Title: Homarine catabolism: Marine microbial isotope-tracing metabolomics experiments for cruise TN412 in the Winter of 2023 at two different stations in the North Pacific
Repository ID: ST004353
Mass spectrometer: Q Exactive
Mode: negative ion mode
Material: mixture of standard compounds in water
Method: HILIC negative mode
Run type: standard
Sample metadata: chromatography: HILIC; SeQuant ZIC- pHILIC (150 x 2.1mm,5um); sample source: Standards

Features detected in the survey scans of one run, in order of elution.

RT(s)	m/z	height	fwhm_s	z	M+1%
346	150.066	3.7e5	36	-	-
346	159.067	3.5e5	35	-	-
346	111.055	3.4e5	36	-	-
346	147.067	3.4e5	35	-	-
346	157.051	3.3e5	23	-	-
346	86.024	3.1e5	41	-	-
346	90.009	2.7e5	18	-	-
346	108.056	2.6e5	13	-	-
346	108.019	2.4e5	9	-	-
346	67.029	2.0e5	29	-	-
346	113.054	1.6e5	18	-	-
346	161.082	1.4e5	25	-	-
346	165.077	1.2e5	18	-	-
346	98.035	1.2e5	13	-	-
346	202.073	1.2e5	18	-	-
346	160.062	1.2e5	27	-	-
346	200.094	1.1e5	28	-	-
346	160.051	1.1e5	26	-	-
346	152.046	1.1e5	9	-	-
346	131.070	1.1e5	44	-	-
346	151.062	9.2e4	15	-	-
346	191.093	9.0e4	19	-	-
346	94.040	8.9e4	15	-	-
346	127.050	8.7e4	8	-	-
346	94.004	8.5e4	6	-	-
346	188.057	7.2e4	66	-	-
346	138.030	6.9e4	18	-	-
346	147.030	6.6e4	15	-	-
346	176.082	6.4e4	30	-	-
346	205.073	5.9e4	9	-	-
346	110.071	5.3e4	21	-	-
346	93.019	5.1e4	13	-	-
346	154.061	4.9e4	5	-	-
346	119.048	4.5e4	11	-	-
346	212.018	4.4e4	23	-	-
346	179.093	4.4e4	6	-	-
346	137.071	4.4e4	23	-	-
346	139.061	4.1e4	13	-	-
347	61.001	2.0e5	5	-	-
347	121.040	1.9e5	23	-	-
